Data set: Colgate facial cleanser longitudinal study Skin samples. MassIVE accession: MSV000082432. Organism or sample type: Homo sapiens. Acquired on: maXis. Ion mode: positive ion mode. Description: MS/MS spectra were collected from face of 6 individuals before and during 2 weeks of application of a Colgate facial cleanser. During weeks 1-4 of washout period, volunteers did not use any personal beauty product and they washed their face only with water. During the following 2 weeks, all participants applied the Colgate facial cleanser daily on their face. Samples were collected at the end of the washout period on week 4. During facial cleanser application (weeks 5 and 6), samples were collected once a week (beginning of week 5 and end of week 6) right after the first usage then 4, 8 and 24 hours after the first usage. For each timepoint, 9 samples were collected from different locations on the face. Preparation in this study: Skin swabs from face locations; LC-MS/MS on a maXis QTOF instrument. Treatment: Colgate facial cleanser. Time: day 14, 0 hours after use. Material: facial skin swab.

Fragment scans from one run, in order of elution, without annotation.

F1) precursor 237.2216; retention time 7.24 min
97.100 11
123.119 8
163.150 10
177.161 6
219.215 10
237.224 100

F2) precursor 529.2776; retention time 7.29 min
218.131 2
239.150 8
279.159 2
281.252 2
320.234 3
409.312 3
409.349 2
449.384 4
527.299 2
529.280 100

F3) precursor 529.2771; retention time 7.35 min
89.061 2
127.149 1
133.088 2
221.140 1
239.149 5
425.320 1
449.323 1
449.386 21
450.385 5
529.280 100

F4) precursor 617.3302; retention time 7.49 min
133.088 2
177.113 2
299.298 1
327.198 2
344.327 1
497.381 6
537.435 14
538.379 2
538.438 4
617.328 100

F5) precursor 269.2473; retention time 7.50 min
97.060 21
97.099 15
123.113 26
135.119 31
137.123 18
163.144 16
199.172 19
233.225 71
251.240 100
269.250 56

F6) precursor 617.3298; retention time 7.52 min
133.084 2
177.114 2
310.131 2
327.200 3
343.324 2
497.377 4
537.432 16
538.434 6
539.437 3
617.328 100

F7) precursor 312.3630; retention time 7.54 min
154.129 5
176.002 3
184.139 2
252.239 4
268.323 3
269.247 3
270.251 1
277.180 4
312.362 100

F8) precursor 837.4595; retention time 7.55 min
717.511 11
718.560 2
735.522 2
736.523 2
737.548 3
757.566 5
758.594 2
779.553 3
780.552 2
837.465 100

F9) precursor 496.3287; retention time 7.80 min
89.063 10
117.094 17
177.106 12
177.162 11
217.108 8
351.269 10
373.711 8
377.211 12
397.331 12
496.328 100

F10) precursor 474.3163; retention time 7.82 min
85.105 12
89.064 11
133.090 17
177.111 15
188.104 10
218.147 10
351.204 22
397.327 15
472.365 15
474.319 100

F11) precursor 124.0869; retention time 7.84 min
105.951 2
124.086 100

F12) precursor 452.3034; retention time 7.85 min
97.104 38
107.071 25
117.087 22
125.061 24
167.178 22
184.953 19
235.108 21
321.258 23
329.191 22
452.304 100

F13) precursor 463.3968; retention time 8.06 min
125.097 44
133.080 100
239.150 35
257.106 48
285.111 23
343.334 25
355.063 32
399.358 23
407.325 30
461.218 41

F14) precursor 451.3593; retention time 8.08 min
109.105 96
187.152 91
203.181 98
209.119 78
313.289 70
377.306 80
421.117 65
449.272 65
449.305 81
449.336 100

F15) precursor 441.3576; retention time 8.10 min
159.123 14
193.138 11
240.230 23
244.170 12
293.148 13
297.181 12
422.409 14
425.339 15
439.492 11
441.359 100

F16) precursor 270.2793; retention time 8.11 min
135.114 6
270.279 100

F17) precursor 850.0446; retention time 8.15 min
284.270 13
298.924 8
309.209 8
311.302 7
471.947 9
675.981 20
685.962 10
750.544 7
808.005 100
850.054 39

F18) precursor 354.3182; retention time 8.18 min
95.019 11
117.060 13
131.085 11
220.138 12
313.289 18
324.331 15
331.303 100
332.310 39
349.310 6
354.314 95

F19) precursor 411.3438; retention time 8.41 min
111.117 1
127.105 2
151.112 1
189.012 1
265.178 1
301.136 2
321.991 2
393.212 2
394.398 2
411.342 100

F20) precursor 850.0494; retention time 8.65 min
117.097 7
227.931 8
232.922 8
320.923 8
460.979 7
543.953 10
675.980 21
808.004 100
809.011 26
850.044 53

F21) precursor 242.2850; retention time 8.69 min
126.064 96
177.087 100
184.118 85
227.123 75

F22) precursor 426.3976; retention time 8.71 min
80.025 5
129.087 6
226.218 100
227.221 21
244.229 76
245.231 17
254.248 48
282.276 8
300.290 5
350.179 5

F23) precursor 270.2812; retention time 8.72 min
179.067 16
224.901 14
230.145 15
233.218 15
270.279 100

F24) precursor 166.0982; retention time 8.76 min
125.072 12
166.096 100

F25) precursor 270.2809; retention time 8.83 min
269.118 9
269.200 12
270.211 14
270.281 100

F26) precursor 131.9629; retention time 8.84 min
103.961 11
121.967 100
131.966 17

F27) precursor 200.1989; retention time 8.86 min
109.096 12
200.202 100

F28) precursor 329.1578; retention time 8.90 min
118.088 3
155.106 19
169.114 11
207.137 13
233.191 12
271.147 8
282.266 5
283.145 7
311.198 11
329.159 100

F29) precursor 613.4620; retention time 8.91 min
139.152 7
157.081 6
281.234 9
283.048 9
345.161 7
372.097 7
553.514 6
611.432 6
611.895 6
613.457 100

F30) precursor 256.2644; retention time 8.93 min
237.144 21
256.264 100

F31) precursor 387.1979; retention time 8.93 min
86.062 20
93.074 21
113.059 26
255.116 25
346.219 15
348.237 12
385.269 30
385.302 17
385.334 18
387.199 100

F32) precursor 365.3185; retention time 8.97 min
95.083 10
165.121 6
172.122 9
173.130 8
197.133 8
210.144 7
252.195 6
347.172 7
363.303 7
365.318 100

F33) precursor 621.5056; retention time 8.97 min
110.031 7
174.161 8
228.904 8
233.118 8
275.917 10
286.255 7
540.997 7
618.925 7
619.359 17
621.501 100

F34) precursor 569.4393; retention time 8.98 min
167.106 14
200.906 14
252.243 16
265.267 20
267.209 14
301.160 14
551.510 15
552.509 31
553.493 15
569.439 100

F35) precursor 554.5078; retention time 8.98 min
144.938 24
212.219 22
226.994 18
253.269 22
264.266 88
298.272 60
304.288 20
518.494 24
536.506 100
537.505 41

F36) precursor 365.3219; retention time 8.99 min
157.101 9
183.116 12
199.151 7
212.151 8
213.164 8
237.109 8
252.186 14
347.277 11
349.222 7
365.323 100

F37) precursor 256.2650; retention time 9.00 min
88.073 12
105.067 13
123.116 25
180.097 10
182.120 16
201.189 11
239.149 5
256.267 100

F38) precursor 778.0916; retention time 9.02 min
87.041 26
227.211 17
244.168 14
317.938 17
429.951 15
561.973 18
693.994 100
736.028 25
736.059 26
778.091 38

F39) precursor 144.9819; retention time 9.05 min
103.955 9
121.966 85
122.970 3
123.962 4
131.961 16
144.981 100

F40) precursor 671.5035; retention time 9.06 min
124.087 4
125.068 3
208.103 4
211.128 3
226.147 3
267.258 3
302.202 3
430.101 3
669.478 3
671.509 100

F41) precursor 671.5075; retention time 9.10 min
81.027 6
176.134 7
180.109 8
237.137 6
279.225 7
291.221 6
303.269 6
505.335 6
629.972 5
671.502 100

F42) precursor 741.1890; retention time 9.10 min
167.058 15
239.092 23
281.048 12
299.060 100
300.062 13
355.066 24
429.091 33
431.085 14
503.100 43
504.106 24

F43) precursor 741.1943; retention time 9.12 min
225.044 17
239.100 19
299.061 100
300.063 32
301.059 19
344.973 21
355.070 20
359.028 32
503.105 31
504.105 18

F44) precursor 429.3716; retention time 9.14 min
101.059 21
123.082 20
124.090 30
159.106 21
165.086 73
191.104 19
219.143 24
247.167 25
249.145 18
429.367 100

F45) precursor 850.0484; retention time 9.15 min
299.928 3
339.944 3
543.965 3
563.967 7
675.981 10
808.007 100
809.009 19
809.991 3
810.031 3
850.054 53

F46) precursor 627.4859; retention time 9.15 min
98.101 12
117.058 10
171.134 7
175.133 14
188.127 11
214.163 15
221.200 16
280.167 8
313.271 11
627.479 100

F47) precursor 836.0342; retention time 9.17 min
117.090 47
175.132 74
181.082 29
233.174 40
254.248 33
273.212 24
291.223 27
808.002 67
809.032 33
836.030 100

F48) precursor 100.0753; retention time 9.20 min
82.939 17
100.076 100

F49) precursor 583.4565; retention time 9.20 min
117.091 6
133.086 5
166.101 6
233.172 5
285.241 4
327.241 4
355.280 9
580.545 6
581.431 4
583.454 100

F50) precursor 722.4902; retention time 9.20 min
327.077 32
383.139 50
439.203 45
495.260 53
496.260 31
551.328 51
552.331 18
607.387 46
663.453 100
664.459 28

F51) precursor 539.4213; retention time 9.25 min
145.084 23
239.252 20
250.251 100
251.263 24
268.262 58
282.279 31
504.483 19
522.498 65
523.496 51
536.611 18

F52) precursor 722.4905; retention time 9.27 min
383.141 21
439.204 34
495.266 50
496.274 15
551.331 50
607.386 32
608.400 14
663.448 100
664.453 47
665.456 14

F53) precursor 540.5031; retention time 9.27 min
238.250 36
239.248 9
250.253 100
251.252 26
268.258 13
492.483 12
504.467 11
505.478 9
522.486 75
523.485 30

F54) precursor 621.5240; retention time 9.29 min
117.093 36
127.146 28
175.132 32
195.135 22
197.223 24
233.177 38
255.265 67
311.950 20
313.313 100
332.932 20

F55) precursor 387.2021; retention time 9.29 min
95.084 13
219.172 14
219.214 12
309.205 12
327.069 12
339.346 11
341.194 15
351.120 15
385.254 28
387.199 100

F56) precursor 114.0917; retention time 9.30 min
113.070 12
114.090 100
114.307 2

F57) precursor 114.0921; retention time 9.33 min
114.090 100

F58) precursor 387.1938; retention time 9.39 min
139.110 22
193.115 12
198.085 13
252.041 12
267.093 17
283.182 15
297.081 10
339.350 12
385.340 5
387.197 100

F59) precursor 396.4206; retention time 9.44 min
150.068 8
195.124 10
213.110 11
272.162 11
284.197 9
358.063 7
359.362 6
371.228 9
378.278 7
396.415 100

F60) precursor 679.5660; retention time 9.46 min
175.132 100
176.136 61
197.223 37
233.174 66
255.266 53
291.210 36
313.312 45
349.258 40
677.401 61
679.560 95

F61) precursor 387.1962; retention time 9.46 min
188.902 7
239.071 9
251.121 5
313.066 9
328.169 9
341.195 11
385.140 9
385.266 17
385.297 7
387.198 100

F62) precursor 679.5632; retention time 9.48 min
117.090 44
173.152 47
175.129 40
197.226 24
233.180 65
255.269 57
291.218 21
313.311 100
581.429 23
677.402 59

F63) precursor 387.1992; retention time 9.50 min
97.069 33
149.060 16
267.157 28
299.248 14
327.249 20
367.189 17
385.257 17
385.292 40
387.204 100

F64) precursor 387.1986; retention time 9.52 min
151.139 15
165.090 15
199.094 12
245.201 15
310.815 16
322.334 15
341.190 12
385.218 12
385.260 16
387.197 100

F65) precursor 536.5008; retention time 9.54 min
252.265 23
264.265 100
265.275 18
282.277 38
363.787 15
489.807 16
518.489 46
519.496 40
534.476 18
536.497 61

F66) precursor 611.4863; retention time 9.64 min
127.075 7
132.100 7
281.133 9
310.301 13
337.279 8
355.069 7
356.079 9
569.370 7
591.464 8
611.487 100

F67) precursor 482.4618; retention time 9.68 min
125.091 5
161.056 6
216.124 5
226.216 100
227.221 17
244.228 32
254.244 21
272.261 12
310.314 9
482.461 20

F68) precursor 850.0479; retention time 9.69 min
175.136 7
319.936 5
431.948 4
451.950 4
563.970 5
583.967 3
675.983 14
808.000 100
808.989 16
850.047 43

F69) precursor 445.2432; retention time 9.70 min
169.084 9
183.207 11
197.112 22
223.099 17
355.202 16
383.071 15
400.243 7
427.293 6
443.332 15
445.248 100

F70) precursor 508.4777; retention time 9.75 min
226.216 100
227.218 15
244.227 36
254.245 30
255.253 14
272.258 15
282.283 22
300.322 14
309.301 12
508.473 20

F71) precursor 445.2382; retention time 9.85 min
119.081 10
149.141 10
324.253 5
412.127 14
429.172 4
443.300 27
443.343 10
445.243 100

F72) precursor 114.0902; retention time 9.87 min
96.088 26
114.091 100

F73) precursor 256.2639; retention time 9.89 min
153.099 100
187.182 45
195.208 22
212.234 66
237.217 51
238.220 62

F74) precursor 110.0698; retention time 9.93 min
80.940 16
93.046 19
98.954 15
100.947 36
110.071 100

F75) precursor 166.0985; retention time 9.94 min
83.061 46
107.060 70
121.965 34
124.086 100
125.083 63

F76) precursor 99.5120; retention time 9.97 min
78.000 100
86.944 32
87.988 30

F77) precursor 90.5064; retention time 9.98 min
78.003 87
88.002 87
88.523 100

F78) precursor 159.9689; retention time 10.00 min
95.086 44
97.967 62
113.961 98
116.966 25
125.976 25
129.976 25
131.975 100
133.991 24
141.969 22
153.954 31

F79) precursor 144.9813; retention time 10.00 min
98.985 8
103.957 19
115.962 7
117.980 26
118.966 8
121.965 100
122.971 3
135.964 3
144.980 91
